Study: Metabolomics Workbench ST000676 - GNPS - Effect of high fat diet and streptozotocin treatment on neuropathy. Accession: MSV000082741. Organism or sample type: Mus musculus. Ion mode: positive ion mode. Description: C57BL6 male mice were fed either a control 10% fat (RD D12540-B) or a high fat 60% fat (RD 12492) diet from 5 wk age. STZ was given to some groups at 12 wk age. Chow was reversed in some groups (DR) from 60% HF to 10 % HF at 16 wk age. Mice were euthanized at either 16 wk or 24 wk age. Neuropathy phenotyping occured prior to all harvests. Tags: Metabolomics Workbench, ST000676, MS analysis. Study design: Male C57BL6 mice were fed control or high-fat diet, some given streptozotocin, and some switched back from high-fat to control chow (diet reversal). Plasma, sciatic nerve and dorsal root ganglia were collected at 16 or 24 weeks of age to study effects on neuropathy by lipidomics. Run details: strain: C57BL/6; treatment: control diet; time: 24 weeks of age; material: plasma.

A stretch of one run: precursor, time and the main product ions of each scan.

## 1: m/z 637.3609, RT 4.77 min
ions = [(271.2061, 4), (279.1188, 5), (334.2426, 10), (335.1772, 7), (352.2535, 17), (453.1155, 5), (509.1887, 22), (525.1688, 5), (565.2491, 31), (566.2483, 2), (581.2441, 11), (584.4727, 7), (584.4981, 2), (602.4825, 29), (620.2868, 3), (620.4935, 100), (621.3102, 93), (622.3229, 5)]

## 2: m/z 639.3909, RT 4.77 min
ions = [(223.0520, 5), (271.2064, 6), (272.2100, 7), (279.1154, 7), (280.1185, 9), (335.1784, 9), (336.1819, 11), (453.1243, 8), (454.1279, 10), (509.1863, 17), (510.1902, 24), (565.2501, 12), (566.2524, 35), (621.3132, 9), (622.3151, 100), (623.7572, 5), (623.9553, 5), (624.1421, 4)]

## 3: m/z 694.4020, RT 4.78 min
ions = [(74.0976, 10), (407.2562, 1), (509.1951, 1), (579.5343, 26), (621.3038, 4), (677.5286, 1), (694.4022, 100)]

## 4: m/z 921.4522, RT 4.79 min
ions = [(301.1409, 18), (643.2933, 100), (921.4484, 63)]

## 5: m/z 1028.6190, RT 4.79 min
ions = [(391.2833, 3), (509.1874, 4), (565.2501, 8), (621.3107, 100), (638.3375, 44), (1028.6163, 18)]

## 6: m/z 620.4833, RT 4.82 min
ions = [(215.1414, 4), (223.0526, 4), (271.2063, 4), (279.1156, 6), (295.2246, 4), (309.2421, 5), (327.2570, 4), (334.2417, 58), (335.1772, 8), (352.2528, 78), (453.1240, 11), (509.1888, 40), (525.2222, 12), (555.2646, 7), (565.2523, 37), (584.4748, 28), (602.4823, 100), (603.4731, 13)]

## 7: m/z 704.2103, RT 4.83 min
ions = [(281.0529, 6), (341.0171, 7), (343.0192, 7), (355.0719, 16), (356.0704, 10), (357.0703, 19), (371.1027, 15), (372.1042, 9), (373.1016, 19), (429.0884, 8), (430.0913, 7), (431.0875, 18), (445.1218, 7), (446.1269, 6), (447.1210, 18), (644.2942, 6), (669.1730, 10), (704.2127, 100)]

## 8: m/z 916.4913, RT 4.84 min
ions = [(509.1876, 5), (565.2505, 9), (621.3136, 100), (638.3406, 52), (916.4946, 14)]

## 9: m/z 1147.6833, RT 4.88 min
ions = [(517.3491, 2), (518.3401, 2), (527.3778, 19), (527.4431, 1), (643.2958, 52), (756.5425, 2), (757.5558, 2), (1147.6857, 100)]

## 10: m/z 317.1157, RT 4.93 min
ions = [(88.1098, 2), (89.1140, 4), (98.9753, 3), (102.0942, 3), (128.9531, 10), (210.9943, 4), (256.9538, 10), (256.9744, 21), (275.1503, 3), (282.2530, 1), (317.1147, 100)]

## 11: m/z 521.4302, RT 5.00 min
ions = [(59.0622, 21), (88.1147, 2), (102.1293, 1), (147.0225, 1), (161.1288, 1), (184.0771, 1), (229.0040, 1), (301.1341, 1), (361.0988, 1), (361.1129, 1), (417.1631, 12), (431.3315, 1), (431.3491, 1), (461.1375, 1), (504.2992, 1), (504.3283, 1), (519.7714, 2), (521.4327, 100)]

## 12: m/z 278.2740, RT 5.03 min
ions = [(121.0292, 6), (149.0231, 100), (158.0114, 5), (205.0862, 16), (261.2425, 3)]

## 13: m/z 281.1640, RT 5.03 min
ions = [(121.0287, 4), (122.0305, 3), (123.0332, 4), (149.0228, 55), (150.0264, 83), (151.0283, 100), (205.0843, 6), (206.0889, 9), (207.0912, 17), (281.1666, 33)]

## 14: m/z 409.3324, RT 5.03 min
ions = [(71.0863, 8), (113.1321, 4), (149.0231, 100), (150.0263, 52), (165.0885, 3), (167.0323, 15), (168.0374, 10), (177.0888, 3), (262.1586, 4), (279.1591, 6), (279.2000, 4), (280.1616, 8), (303.2267, 4), (321.2470, 4), (391.2794, 3), (391.3305, 3), (392.2883, 70), (409.3339, 39)]

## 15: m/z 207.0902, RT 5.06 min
ions = [(64.9758, 18), (80.9467, 100), (135.0837, 26), (151.0267, 82), (160.1040, 28), (190.1202, 92)]

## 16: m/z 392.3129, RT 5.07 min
ions = [(57.0720, 2), (71.0866, 4), (113.1315, 3), (149.0231, 100), (150.0266, 47), (167.0331, 15), (168.0363, 6), (262.1541, 3), (279.1605, 6), (280.1647, 9)]

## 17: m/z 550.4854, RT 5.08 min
ions = [(88.1126, 100), (165.0900, 8), (181.0560, 4), (204.9899, 2), (317.0931, 6), (317.1132, 14), (335.2892, 6), (438.1873, 19), (490.2530, 14), (490.2805, 7), (492.3985, 14), (494.2662, 40), (533.3760, 11)]

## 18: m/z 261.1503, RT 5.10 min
ions = [(98.9748, 100), (99.9768, 44), (140.0008, 40), (141.0044, 26), (158.9976, 66), (159.0295, 25), (160.0058, 9), (160.0376, 19), (226.1479, 44)]

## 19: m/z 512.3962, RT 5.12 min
ions = [(88.1093, 4), (125.0583, 6), (141.0523, 5), (323.3257, 5), (373.3523, 10), (375.3199, 16), (389.3499, 9), (391.3603, 16), (399.3296, 5), (407.3507, 39), (417.3339, 16), (421.3607, 8), (435.3416, 48), (449.3588, 18), (477.3700, 7), (477.3892, 4), (495.3698, 30), (512.4008, 100)]

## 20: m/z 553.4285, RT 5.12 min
ions = [(59.0607, 12), (59.0662, 11), (477.2309, 24), (493.2465, 10), (535.1594, 8), (536.4188, 5), (553.4205, 100)]

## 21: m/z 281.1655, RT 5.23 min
ions = [(121.0253, 3), (122.0293, 3), (123.0325, 3), (149.0220, 53), (150.0254, 67), (151.0275, 100), (205.0875, 4), (206.0884, 9), (207.0919, 18), (281.1648, 25)]

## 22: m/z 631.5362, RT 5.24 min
ions = [(213.1658, 12), (301.1402, 24), (319.2315, 25), (337.2507, 42), (352.3575, 54), (353.2596, 26), (353.2855, 23), (353.3504, 37), (353.3662, 26), (355.2624, 93), (356.0605, 11), (372.0980, 19), (373.2770, 100), (391.2783, 46), (391.2924, 93), (572.3569, 19), (613.5096, 15), (631.5338, 59)]

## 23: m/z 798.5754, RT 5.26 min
ions = [(113.1310, 1), (149.0228, 7), (167.0321, 2), (184.0719, 7), (261.1464, 2), (279.1580, 4), (391.2840, 47), (408.3087, 2), (615.4976, 1), (739.4928, 3), (780.5565, 12), (798.5700, 100)]

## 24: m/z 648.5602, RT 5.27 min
ions = [(319.2428, 4), (337.2552, 12), (355.2637, 72), (372.2672, 2), (373.2749, 87), (391.2858, 100), (613.5322, 3), (631.5358, 14), (648.5612, 39)]

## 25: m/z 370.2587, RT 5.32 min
ions = [(86.0930, 3), (88.1129, 6), (102.1254, 2), (111.1126, 2), (118.9202, 3), (162.9474, 30), (184.0698, 2), (222.0079, 3), (222.0218, 11), (262.2539, 12), (266.9746, 2), (267.9799, 2), (294.2022, 3), (302.1521, 3), (353.2897, 4), (353.3389, 37), (361.2568, 22), (370.2585, 100)]

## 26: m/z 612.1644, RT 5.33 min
ions = [(207.0309, 13), (223.0609, 32), (266.9978, 5), (281.0537, 89), (283.0398, 3), (297.0834, 61), (299.0650, 11), (355.0694, 68), (371.0905, 6), (371.1089, 2), (373.0898, 9), (400.9997, 2), (487.0500, 3), (595.1398, 24), (612.1660, 100)]

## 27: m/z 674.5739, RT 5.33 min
ions = [(284.2985, 2), (295.2198, 2), (309.2592, 9), (337.2485, 9), (345.2644, 3), (355.2652, 32), (373.2727, 34), (389.2740, 3), (391.2822, 41), (413.3138, 4), (557.1487, 2), (614.1791, 37), (616.1772, 100), (639.5154, 9), (657.4861, 2), (657.5223, 5), (657.5610, 10), (657.5916, 7)]

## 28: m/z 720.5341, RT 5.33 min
ions = [(184.0723, 13), (307.2435, 14), (325.2525, 10), (335.2388, 14), (343.2655, 5), (353.2474, 26), (371.2595, 15), (427.2719, 5), (427.2915, 6), (445.2939, 16), (463.3087, 49), (558.5107, 17), (611.4987, 5), (616.1764, 13), (618.1908, 9), (621.3478, 14), (674.2300, 8), (703.5547, 100)]

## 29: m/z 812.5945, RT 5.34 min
ions = [(184.0737, 11), (753.4570, 3), (754.5405, 100), (812.5945, 47)]

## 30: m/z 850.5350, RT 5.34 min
ions = [(184.0736, 2), (645.4883, 1), (667.4695, 14), (723.5389, 1), (791.4669, 11), (832.5918, 11), (850.5444, 100)]

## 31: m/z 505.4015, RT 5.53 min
ions = [(59.0626, 43), (150.0228, 3), (151.0729, 3), (165.0943, 3), (167.0648, 3), (167.0746, 5), (209.0824, 3), (392.2838, 4), (427.3603, 10), (427.3743, 4), (445.3710, 15), (445.3840, 10), (457.3625, 3), (463.3891, 6), (470.3618, 4), (472.3735, 3), (487.3651, 3), (505.3956, 100)]

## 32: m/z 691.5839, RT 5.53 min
ions = [(184.0731, 76), (185.0757, 26), (186.0776, 12), (301.1404, 32), (413.2670, 100), (673.5655, 3), (689.3546, 2)]

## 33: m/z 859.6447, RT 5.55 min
ions = [(413.2675, 100), (469.3620, 21), (859.6435, 66)]

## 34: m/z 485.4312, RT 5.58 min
ions = [(59.0632, 32), (467.2881, 3), (467.3462, 10), (467.3705, 6), (485.4337, 100)]

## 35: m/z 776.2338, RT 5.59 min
ions = [(184.0728, 5), (223.0636, 4), (267.0005, 4), (281.0494, 11), (297.0814, 5), (341.0205, 9), (355.0712, 27), (371.1019, 29), (389.1152, 2), (429.0901, 13), (445.1225, 18), (503.1071, 11), (519.1380, 3), (593.4535, 25), (717.4491, 23), (730.5333, 15), (741.2075, 13), (776.2334, 100)]

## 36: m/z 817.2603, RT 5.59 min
ions = [(59.0629, 7), (179.1076, 13), (184.0732, 16), (219.1733, 25), (470.2262, 6), (632.3398, 10), (688.3880, 7), (730.5368, 79), (744.4598, 5), (769.4911, 5), (800.5037, 8), (800.5407, 9), (805.5364, 5), (805.5602, 10), (806.5466, 12), (806.5790, 8), (807.5812, 6), (817.2653, 100)]

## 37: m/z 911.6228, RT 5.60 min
ions = [(435.2075, 1), (516.3103, 2), (517.3118, 2), (643.4598, 1), (643.4856, 1), (651.5270, 1), (711.5466, 1), (752.5100, 1), (767.4633, 3), (767.5251, 1), (826.5389, 15), (827.5461, 1), (829.5477, 1), (853.5859, 1), (867.5237, 5), (867.5554, 4), (908.7226, 1), (911.6163, 100)]

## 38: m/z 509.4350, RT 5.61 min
ions = [(59.0622, 26), (119.0290, 3), (128.9588, 1), (151.0726, 1), (165.0935, 1), (179.1069, 2), (181.0957, 1), (187.0277, 1), (191.1138, 1), (207.1403, 2), (215.1445, 2), (261.1867, 1), (301.1403, 5), (391.3179, 1), (409.3206, 3), (409.3335, 1), (451.3755, 19), (509.4321, 100)]

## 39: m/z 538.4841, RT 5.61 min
ions = [(88.1138, 51), (165.0934, 7), (177.0774, 3), (205.1292, 3), (247.1660, 3), (281.0421, 5), (289.2277, 5), (293.2211, 2), (328.9691, 5), (409.3358, 20), (451.3398, 3), (451.3763, 66), (473.3927, 6), (480.2535, 24), (521.4103, 3), (521.4732, 13), (521.5344, 8), (538.4827, 100)]

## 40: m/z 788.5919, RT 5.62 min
ions = [(184.0726, 12), (730.5400, 100), (788.5895, 39)]

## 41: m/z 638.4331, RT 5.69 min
ions = [(88.1116, 9), (279.1169, 3), (335.1819, 4), (453.1203, 6), (509.1917, 21), (565.2488, 14), (621.3146, 100), (638.4319, 43)]

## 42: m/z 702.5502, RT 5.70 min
ions = [(184.0734, 7), (250.2542, 5), (307.2430, 2), (325.2538, 2), (335.2380, 2), (353.2460, 3), (426.2865, 1), (444.2896, 3), (462.3047, 13), (504.4757, 6), (506.5039, 2), (522.4854, 8), (540.5088, 2), (654.5238, 1), (654.5596, 1), (684.5443, 23), (700.2960, 1), (702.5522, 100)]

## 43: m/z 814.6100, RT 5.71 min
ions = [(184.0731, 11), (756.5562, 100), (814.6077, 20)]

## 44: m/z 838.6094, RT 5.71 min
ions = [(184.0733, 10), (780.5573, 100), (838.6102, 22)]

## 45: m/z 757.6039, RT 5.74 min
ions = [(86.0969, 3), (124.9996, 7), (184.0730, 100), (185.0756, 46), (494.3249, 3), (495.3287, 3), (755.1466, 16)]

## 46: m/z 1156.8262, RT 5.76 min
ions = [(184.0736, 3), (595.4777, 3), (596.4796, 3), (719.4586, 4), (720.4747, 6), (725.5721, 3), (727.5749, 3), (756.5519, 100), (757.5400, 3), (757.6001, 3), (778.5365, 73), (779.5446, 27), (780.5289, 3), (780.5555, 4), (802.5327, 3), (804.5606, 2), (1153.0588, 3), (1156.8190, 87)]

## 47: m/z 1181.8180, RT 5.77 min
ions = [(756.5444, 10), (756.5709, 24), (757.5677, 23), (778.5134, 19), (778.5459, 40), (779.5424, 44), (780.5453, 34), (802.5615, 12), (803.5469, 20), (804.5533, 21), (804.5797, 13), (805.5573, 27), (806.5968, 11), (826.5333, 12), (826.5638, 12), (828.5394, 10), (852.5613, 17), (1181.8198, 100)]

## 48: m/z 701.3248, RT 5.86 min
ions = [(184.0722, 100), (416.3340, 5), (548.4233, 16), (683.5323, 28), (684.4873, 37)]

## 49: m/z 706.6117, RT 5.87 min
ions = [(184.0731, 100), (185.0759, 39), (186.0777, 33), (187.0802, 5), (688.5752, 5), (704.3220, 2)]

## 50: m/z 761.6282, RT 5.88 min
ions = [(184.0730, 21), (703.5777, 100)]

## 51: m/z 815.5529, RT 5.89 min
ions = [(184.0737, 23), (756.5565, 7), (757.5596, 100), (782.5691, 3), (783.5821, 3), (801.5462, 2), (802.5395, 6), (806.5726, 84), (807.5784, 70), (808.5757, 3)]

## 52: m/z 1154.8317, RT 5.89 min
ions = [(666.4861, 5), (703.5682, 3), (704.5881, 2), (725.5605, 42), (726.5582, 7), (727.5237, 2), (744.5457, 5), (778.5144, 3), (778.5482, 6), (782.5607, 3), (782.5810, 6), (783.6135, 4), (802.5174, 6), (802.5492, 2), (804.5635, 9), (806.5769, 3), (828.5452, 10), (1154.8284, 100)]

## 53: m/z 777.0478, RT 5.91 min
ions = [(184.0723, 20), (542.4860, 4), (542.5087, 2), (645.4822, 12), (666.4839, 16), (725.5615, 100), (726.5554, 7), (756.5196, 5), (756.5585, 27), (762.5444, 3), (768.5426, 2), (768.5637, 2), (769.4713, 11), (769.5015, 2), (777.0520, 24)]

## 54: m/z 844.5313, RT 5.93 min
ions = [(184.0720, 3), (461.1972, 1), (461.2161, 1), (483.2599, 1), (502.3324, 1), (542.3236, 3), (661.4678, 1), (661.5105, 1), (744.5428, 1), (756.5510, 3), (757.5543, 21), (785.4532, 11), (785.5905, 2), (786.5873, 9), (804.5486, 1), (805.5362, 1), (828.5507, 1), (844.5332, 100)]

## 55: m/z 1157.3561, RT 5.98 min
ions = [(703.5908, 24), (725.5513, 34), (726.5687, 19), (728.5212, 37), (741.5589, 16), (745.5075, 16), (752.5820, 31), (756.5349, 25), (756.5615, 27), (767.5434, 15), (778.5223, 20), (778.5469, 100), (779.5429, 99), (780.5457, 44), (782.5820, 33), (804.5330, 39), (804.5663, 63), (805.5792, 35)]

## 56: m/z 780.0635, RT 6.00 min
ions = [(184.0723, 100), (574.4894, 5), (595.4728, 4), (596.4747, 26), (597.4780, 7), (720.4673, 26), (721.4712, 11), (755.5387, 5), (778.5392, 5)]

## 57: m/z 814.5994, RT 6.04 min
ions = [(184.0734, 31), (339.2921, 2), (603.5400, 6), (673.5203, 3), (754.5398, 7), (756.5591, 100)]

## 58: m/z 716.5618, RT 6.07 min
ions = [(184.0742, 12), (264.2675, 8), (282.2856, 1), (462.3105, 1), (506.4873, 1), (506.5011, 1), (518.4749, 1), (518.4969, 9), (520.5126, 1), (536.5046, 9), (536.5301, 1), (554.5008, 1), (575.4982, 4), (609.2589, 1), (681.5533, 1), (698.5602, 32), (716.5614, 100)]

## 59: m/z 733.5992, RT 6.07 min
ions = [(124.9994, 4), (184.0728, 100), (185.0759, 36), (731.2172, 10)]

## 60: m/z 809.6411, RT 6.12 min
ions = [(124.9998, 5), (184.0730, 100), (185.0761, 55), (186.0777, 38), (187.0800, 6), (807.0019, 12)]
